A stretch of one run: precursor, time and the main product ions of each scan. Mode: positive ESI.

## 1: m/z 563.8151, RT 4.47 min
86.1008	24
173.1283	91
177.1180	23
197.1262	35
205.1227	30
209.1306	26
302.1747	65
312.1542	31
351.6949	29
373.2415	29
379.2273	34
384.2002	28
394.9475	32
397.2422	100
399.2327	54
407.2288	26
425.2387	28
488.2561	39

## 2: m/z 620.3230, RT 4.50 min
120.0822	60
136.0798	45
185.1578	28
207.1111	93
208.1226	53
215.1392	42
235.1068	100
303.1566	27
417.2372	26
480.7676	26
487.8534	29
510.2735	31
515.2470	27
540.0152	34
560.1193	28
564.3165	75
607.4575	31
613.6916	29

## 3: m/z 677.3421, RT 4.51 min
120.0820	47
174.0884	35
202.0831	54
219.1505	33
235.1088	28
321.1518	39
331.1386	55
332.1212	26
349.1518	100
417.2381	36
448.2135	51
451.2317	24
564.3104	48
576.8054	35
577.3040	23
668.8288	42
675.3051	24
677.3395	93

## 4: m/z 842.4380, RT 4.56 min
86.0972	9
130.1083	10
229.1532	28
276.1376	15
481.2577	9
508.2833	11
575.3157	12
680.3265	17
694.7716	10
703.3578	31
703.8633	12
704.8882	10
759.9069	17
760.3993	20
833.2567	10
839.9663	14
840.4528	10
842.4415	100

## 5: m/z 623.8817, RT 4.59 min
151.0723	8
185.0862	7
187.1439	53
215.1422	17
216.1359	11
302.1730	10
308.9261	9
335.6958	7
372.1888	9
385.2386	8
393.6885	7
519.1072	8
541.4896	8
570.3443	8
570.8542	7
581.3226	7
619.6393	7
622.0258	100

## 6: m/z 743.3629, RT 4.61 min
126.0671	8
149.0774	8
215.1388	12
246.0880	19
306.1633	8
333.1219	24
448.2133	11
462.1805	11
463.1921	8
480.1850	34
564.3417	10
677.3126	12
678.3579	15
719.3340	8
723.1475	15
733.8504	8
734.8544	21
743.3662	100

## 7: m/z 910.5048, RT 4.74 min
169.1347	27
197.1246	10
229.1558	75
337.2464	24
346.1715	9
373.1487	22
425.2757	57
458.2407	33
459.2451	18
486.2372	100
487.2364	37
555.2820	9
583.2913	20
640.1996	11
654.3619	33
682.3654	26
683.3593	42
862.9086	9

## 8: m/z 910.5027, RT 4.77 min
169.1352	41
229.1531	39
337.2401	16
373.1559	26
425.2780	22
426.2713	16
427.2739	8
458.2428	46
459.2481	11
486.2357	100
487.2346	25
583.2967	19
584.2919	18
585.3057	8
654.3605	22
655.3651	15
682.3527	96
683.3536	26

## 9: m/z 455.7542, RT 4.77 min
120.0777	9
205.9983	10
206.1497	10
227.1026	9
229.1556	100
230.1550	19
231.1094	21
237.9408	11
259.1139	23
285.1583	9
290.9742	9
316.1312	13
337.2537	16
338.2375	9
347.2163	10
365.0331	9
373.1510	17
375.1588	14

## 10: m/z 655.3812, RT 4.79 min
133.0876	16
177.1106	16
212.1063	12
228.1300	8
243.1327	11
246.0900	8
337.2451	100
338.2499	54
339.2563	11
359.1733	18
382.2352	9
397.2381	9
442.2617	13
472.2535	19
544.3416	9
554.3034	10
571.3322	16
652.5043	22

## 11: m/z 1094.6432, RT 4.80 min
229.1606	11
230.1598	7
280.2513	5
337.2445	30
338.2511	12
439.2993	7
496.3135	19
552.3135	5
599.3479	14
626.9105	6
652.5157	5
656.3510	5
657.3643	7
866.4794	17
867.5145	6
963.0575	5
1076.6307	5
1094.6450	100

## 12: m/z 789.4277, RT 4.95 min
177.1094	12
229.1546	100
373.1451	11
458.2352	31
459.2413	11
486.2305	27
500.1927	11
537.2615	11
583.2953	11
603.5349	30
605.5525	48
606.5416	12
650.3657	17
668.3603	13
682.3406	10
732.3670	11
733.3868	17
787.5751	12

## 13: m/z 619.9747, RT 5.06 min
111.0738	46
124.0828	40
127.0920	31
134.0966	34
166.0866	36
167.0304	36
188.0945	39
207.1171	29
228.9764	32
271.0246	34
283.1757	57
344.1625	45
400.2422	30
490.2636	41
522.8174	32
524.9045	37
564.3137	100
610.1060	31

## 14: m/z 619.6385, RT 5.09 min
87.0448	58
124.0796	90
130.1044	62
146.0928	65
177.1131	96
286.9836	61
371.2247	100
396.2239	60
400.6901	61
421.6822	63
460.4849	83
476.8824	66
482.1660	59
534.0461	70
535.6960	74
549.3030	60
561.0344	65
616.3077	65

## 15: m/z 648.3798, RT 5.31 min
213.1298	10
229.1543	100
230.1552	9
287.1738	9
400.2473	15
428.2536	9
428.3330	9
442.2683	16
449.2754	10
462.8677	10
470.3021	9
570.3680	15
571.1493	9
583.8408	9
599.3655	10
622.3632	13
628.5054	9
640.3713	16

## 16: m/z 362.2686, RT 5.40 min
123.1172	4
126.0540	19
146.9958	5
167.1112	4
191.0748	5
191.1101	4
201.1360	6
224.0015	5
240.2328	88
241.2360	13
260.9394	4
262.2120	27
262.9629	5
285.2893	5
307.2696	100
332.1705	4
353.2558	4
360.3064	4

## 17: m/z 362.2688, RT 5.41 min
126.0551	10
133.1021	4
158.1399	3
178.1199	4
185.1762	4
224.0455	4
228.0525	3
231.9578	3
239.1341	4
240.2321	100
240.2913	5
241.2353	14
262.2151	37
285.3182	4
292.1540	4
307.2697	90
308.2715	3
355.2662	3

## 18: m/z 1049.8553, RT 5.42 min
240.2352	9
242.1953	8
274.1182	5
343.2917	5
365.2805	83
366.2814	20
504.2514	5
533.4179	7
533.9090	5
571.2231	5
707.5651	100
708.5748	27
709.5649	11
760.5286	5
826.8312	5
905.7451	6
995.8540	5
1012.0367	5

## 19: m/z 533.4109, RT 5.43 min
80.9489	6
120.0788	5
240.2325	100
241.2359	11
256.1240	5
299.2982	6
307.2711	7
321.2863	5
362.2670	10
363.2685	9
365.2742	30
380.0485	5
381.2398	8
382.2491	6
399.2618	13
433.1914	6
484.3023	27
533.4121	18

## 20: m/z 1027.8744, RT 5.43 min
229.1827	1
240.2326	33
241.2321	4
343.1594	1
343.2950	100
343.4177	1
344.2993	24
345.3002	4
365.2760	7
366.2772	2
381.2535	2
568.3621	1
583.5147	1
685.5827	49
686.5829	15
687.5881	4
707.5874	2
760.8456	1

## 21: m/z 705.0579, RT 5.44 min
240.2329	3
262.2138	1
299.3083	3
365.2771	100
366.2798	13
533.4147	6
533.9169	4
534.4118	1
705.0475	1

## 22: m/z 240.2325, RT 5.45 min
81.0731	6
94.0465	4
95.0876	14
101.9715	5
106.0865	3
109.1175	6
112.0770	7
116.0151	3
183.1736	5
211.0962	5
240.2304	100

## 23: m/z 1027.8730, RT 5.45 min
240.2323	32
241.2340	5
343.2955	100
344.2968	19
345.3035	3
365.2757	3
685.5816	44
686.5870	21
687.5946	5
688.5987	1

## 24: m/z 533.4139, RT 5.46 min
240.2322	100
240.2856	4
241.2397	14
343.2910	3
362.2670	27
362.7704	13
363.7817	4
365.2758	9
381.2422	6
382.2447	4
399.2526	14
400.2565	6
403.6612	3
474.1944	4
484.3071	12
485.3049	8
502.3175	4
533.4147	25

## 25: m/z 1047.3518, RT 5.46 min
240.2376	2
365.2743	13
366.2777	2
691.4971	1
704.5625	4
705.0575	2
707.5656	100
707.6964	1
708.5706	39
709.5677	7
817.0496	2
875.6995	4
875.7773	1
876.2114	5
876.7015	2
972.7390	2
1010.5939	1
1047.3508	4

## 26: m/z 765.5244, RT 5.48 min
104.1113	7
223.1518	6
307.2713	11
312.1954	9
323.2467	6
365.2766	100
366.2790	14
368.2726	6
443.2131	9
453.1706	6
460.2375	6
534.5433	7
577.5143	17
599.9159	6
610.5870	6
678.3936	6
707.5619	10
761.9177	6

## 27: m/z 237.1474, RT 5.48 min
95.0865	38
131.0028	50
136.1105	69
162.9116	55
167.0201	100
178.1246	99
179.1222	40
183.1833	36
218.0463	47

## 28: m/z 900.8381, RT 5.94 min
110.0784	8
132.9879	8
188.0588	8
229.1557	100
230.1583	21
343.1872	10
343.2566	12
386.2068	20
574.9249	8
581.2682	11
587.5015	8
627.5364	9
760.9731	8
786.4025	9
849.4957	8
868.5131	11
897.6147	9
900.8436	9

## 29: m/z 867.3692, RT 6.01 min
120.0766	7
228.9611	5
437.1910	17
449.0407	6
453.1662	100
454.1702	23
456.1715	7
475.1859	6
566.3050	6
567.2227	5
584.2769	8
603.5147	6
603.5663	6
605.5481	6
606.5590	9
635.9493	6
778.7845	8
811.5247	6

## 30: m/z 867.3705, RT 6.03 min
86.0989	5
171.1537	4
217.1211	4
262.1243	4
284.1397	5
293.1813	4
393.3053	17
415.2230	4
437.1895	13
453.1709	100
454.1697	24
455.1730	9
595.8245	4
605.5436	7
607.5621	5
680.9362	4
718.3240	5
816.8878	5

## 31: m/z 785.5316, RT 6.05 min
184.0732	5
267.2744	1
268.2635	100
269.2655	17
270.2718	3
371.3257	29
372.3284	11
373.3219	2
393.3065	3
409.2679	1
437.1911	2
602.5202	1
603.5277	2
605.5413	2

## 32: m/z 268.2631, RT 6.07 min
95.0897	7
109.0989	12
111.1152	4
155.1417	6
160.0681	4
172.9564	4
184.0356	4
196.0620	5
211.0844	6
216.0578	4
236.0837	4
268.2647	100

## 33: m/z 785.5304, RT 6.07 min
184.0715	3
268.2624	100
269.2663	20
270.2692	1
371.3260	36
372.3309	7
393.3080	1
603.5446	1
605.5374	2

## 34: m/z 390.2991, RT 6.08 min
126.0536	13
167.1052	3
235.0936	3
268.2623	100
269.2699	17
270.2692	4
287.2486	3
290.2448	41
335.2638	3
335.3038	66
336.3018	2
342.2515	2
371.1921	3
372.2336	4
381.2854	3
383.2908	7
387.2968	3
390.2999	5

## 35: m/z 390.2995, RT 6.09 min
126.0524	40
169.0959	6
192.1397	5
237.2155	7
268.2611	100
277.1327	7
290.2440	55
297.6840	11
298.1997	5
309.0569	5
319.2740	7
331.2628	4
335.3017	97
341.2253	9
342.2233	5
383.2888	8
390.3006	6

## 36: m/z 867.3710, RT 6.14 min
181.0906	3
211.1478	3
239.2801	3
295.1124	3
438.1932	3
453.1660	100
454.1699	15
455.1674	13
455.3056	2
476.2808	3
520.5004	2
575.7705	3
603.5308	4
604.5343	4
605.5394	8
631.8244	3
691.4475	3
773.8062	2

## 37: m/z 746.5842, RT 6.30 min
129.1035	9
143.1338	10
168.0854	10
184.0735	100
185.0771	16
200.1447	11
267.2695	10
312.1528	10
331.0263	12
342.3189	12
577.5183	17
599.6002	10
603.5319	25
605.5527	23
606.5386	13
606.5797	16
607.5675	12
681.9241	11

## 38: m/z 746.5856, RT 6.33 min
104.0543	8
142.1224	8
184.0719	100
229.0490	8
324.2317	8
340.2852	8
410.2251	8
562.8314	7
577.5281	16
578.5204	9
592.1230	7
602.2632	10
603.5302	46
604.5334	32
605.5592	22
606.5544	12
667.6652	8
744.5972	8

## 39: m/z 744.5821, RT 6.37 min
159.0981	9
184.0726	100
185.0824	13
199.0828	9
267.1880	8
268.1688	11
293.1556	8
339.2880	10
420.7873	10
445.2605	13
538.2202	8
593.2491	9
603.5304	33
604.5377	12
605.5473	49
669.6767	10
731.0905	9
740.4336	9

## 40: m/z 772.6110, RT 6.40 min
147.1202	8
152.1463	8
169.1373	10
175.0882	8
184.0744	100
185.0842	11
340.2904	9
461.2245	8
484.8896	10
521.4980	9
591.5270	8
603.5289	8
603.6484	11
628.5434	10
645.3110	9
648.1206	7
702.2397	8
707.3504	8

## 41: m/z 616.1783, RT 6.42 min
138.0561	21
176.9737	10
185.1789	8
187.0799	11
265.2670	7
266.2760	10
282.2866	11
301.2049	7
436.2405	14
466.7074	10
498.2301	9
518.9963	9
555.1753	7
557.1681	42
558.1728	20
569.3209	8
578.2244	8
616.1752	100

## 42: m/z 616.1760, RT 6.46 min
83.0527	7
138.0567	18
185.1683	9
203.0284	6
243.1432	7
277.1121	8
282.2880	11
309.1491	6
388.9373	8
422.2677	6
457.1197	6
481.1337	7
487.0841	7
506.3634	8
557.1559	27
558.1593	19
614.1948	16
616.1728	100

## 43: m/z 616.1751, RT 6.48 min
138.0540	16
140.0651	9
143.0978	8
149.0546	9
219.1351	9
246.0947	8
264.2655	31
265.2708	9
282.2865	9
282.8595	9
290.2148	10
393.1623	10
400.9368	10
488.8670	9
520.4998	10
557.1650	72
558.1736	28
616.1786	100

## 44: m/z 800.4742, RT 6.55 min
153.1291	2
184.0732	12
195.0005	3
200.0555	2
211.0927	2
211.2013	4
252.2318	2
264.2735	3
271.2249	2
276.9612	2
282.2777	100
283.2817	21
284.2876	4
299.1561	2
300.2891	14
301.2946	7
524.1671	3
647.3311	2

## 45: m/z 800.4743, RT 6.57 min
134.9664	1
184.0751	5
211.2047	1
250.9660	1
252.2647	2
253.2726	3
266.2713	1
282.2786	100
282.3314	2
283.2819	21
284.2856	2
297.1294	2
299.1696	2
300.2912	12
301.2968	3
443.1868	1
690.2667	2
797.5175	1

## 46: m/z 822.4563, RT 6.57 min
184.0730	19
208.0005	6
211.1530	5
320.2595	9
321.2320	6
321.2583	6
322.2700	100
323.2729	21
325.1251	5
331.1603	6
360.1557	7
389.2104	7
499.7456	6
504.1761	6
523.1706	11
615.2936	6
699.6343	6
755.0215	6

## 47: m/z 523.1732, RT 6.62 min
125.0025	11
139.0608	8
171.0800	14
184.0759	39
195.0040	9
235.1378	7
254.1261	13
260.1122	10
276.1483	9
295.1465	10
296.1567	7
307.1500	7
340.2971	12
352.2797	7
457.1689	18
475.1910	23
503.1617	10
523.1691	100

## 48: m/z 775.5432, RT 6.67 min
121.1016	6
123.0396	7
133.1032	9
184.0731	100
186.0768	11
215.1390	7
259.0226	7
277.1323	7
279.0344	6
295.9684	7
331.1587	7
360.1825	6
387.3032	7
592.5456	8
603.5337	24
604.5378	33
627.8417	7
772.5144	9

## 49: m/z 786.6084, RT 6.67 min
125.0015	5
136.0701	4
137.1324	4
184.0742	86
185.0816	6
197.1716	4
265.2492	7
278.1393	4
341.3051	4
352.2818	9
421.2636	6
508.3035	4
603.5298	38
604.5420	21
605.5489	100
605.6204	5
606.5453	8
775.7729	4

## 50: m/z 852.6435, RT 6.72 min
104.1108	14
184.0702	20
217.1975	6
296.2943	100
297.2977	19
298.2963	6
314.2662	6
363.3282	7
399.3581	59
400.3550	13
421.3416	33
422.3391	8
499.2501	6
638.2801	7
639.8845	6
716.3898	6
751.5287	6
843.1301	7

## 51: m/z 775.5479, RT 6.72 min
95.0854	9
104.1099	7
169.0998	7
184.0737	100
242.1516	7
265.2508	8
296.3015	10
318.2739	8
387.2851	10
421.3441	33
422.3469	8
490.7670	8
590.5585	10
591.5551	7
603.5316	26
605.5499	12
759.4817	7
768.5214	7

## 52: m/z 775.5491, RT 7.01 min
111.1259	5
135.1170	9
184.0749	100
185.0761	11
186.0798	7
265.2567	11
319.2132	5
361.2618	5
361.2931	5
362.2841	7
389.3034	12
582.7882	5
589.5475	5
591.5502	13
603.5352	39
604.5363	16
633.5885	6
773.6393	5

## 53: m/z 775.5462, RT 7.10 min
124.9414	5
164.0056	8
176.0726	5
184.0736	100
185.0771	8
195.0009	14
229.0427	5
265.2498	6
307.2944	5
339.2891	14
341.3009	5
387.2833	7
591.5483	10
592.5717	7
603.5319	23
604.5408	13
605.5372	6
773.6284	6

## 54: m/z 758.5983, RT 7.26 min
155.1766	5
161.1341	7
184.0738	100
197.1258	5
281.0464	5
337.2773	16
338.2733	8
339.2851	16
340.2896	5
363.2919	8
364.2892	8
365.2924	7
366.3112	5
530.3439	5
614.5628	5
615.5651	7
617.5820	8
619.6068	6

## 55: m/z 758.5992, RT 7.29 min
135.1189	11
140.0683	6
184.0734	100
219.2153	4
284.2697	5
337.2686	10
338.2832	9
339.2893	9
340.2940	8
363.2847	7
364.2809	5
393.2961	4
420.3270	6
577.5225	10
615.5643	6
616.5612	6
617.5637	4
647.8821	5

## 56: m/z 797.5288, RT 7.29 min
125.1035	5
184.0748	100
195.0025	35
196.0108	7
228.1374	6
239.1879	5
249.1674	6
275.2761	5
569.3597	5
605.5526	5
606.5459	11
625.5342	5
627.5367	6
628.5231	6
640.3356	7
666.3205	5
764.7427	5
797.5310	10

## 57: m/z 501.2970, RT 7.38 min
133.1022	8
135.1191	6
169.0478	5
181.0594	7
194.9967	14
201.1094	6
249.1293	5
283.9835	6
297.1304	6
341.3050	12
363.2753	6
395.3737	6
397.1739	5
443.2555	9
457.2471	9
461.2595	100
461.3143	8
462.2635	5

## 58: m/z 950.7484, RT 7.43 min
155.0876	3
184.0757	7
198.9087	2
324.3257	36
325.3266	5
427.3897	23
428.3958	6
429.4218	2
449.3656	18
450.3791	3
506.3599	5
524.3687	100
525.3765	22
526.3801	7
594.7657	3
677.5587	2
764.9601	2
950.7601	5

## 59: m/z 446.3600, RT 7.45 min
104.1044	2
126.0528	15
130.0784	3
136.0742	3
180.0987	2
198.9706	3
246.9816	2
276.9450	3
284.1594	2
324.3265	29
325.3256	5
346.3062	68
349.7196	2
381.8014	3
391.3652	100
392.3711	3
392.7079	2
444.3749	4

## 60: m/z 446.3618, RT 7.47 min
85.0286	5
109.1012	5
126.0364	4
126.0567	12
173.1310	4
178.1204	6
215.9934	5
227.1593	5
253.2196	4
324.3267	17
346.3079	54
347.3103	10
387.3359	5
391.3667	100
391.4313	9
392.3698	7
419.1961	4
426.3120	5

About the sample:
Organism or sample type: Homo sapiens
MS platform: maXis
Extract: ethyl acetate and methanol
Material: sputum
Clinical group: cystic fibrosis
Method: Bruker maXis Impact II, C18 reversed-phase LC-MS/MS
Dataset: Longitudinal CF Sputum Samples
Keywords: Cystic Fibrosis
Accession: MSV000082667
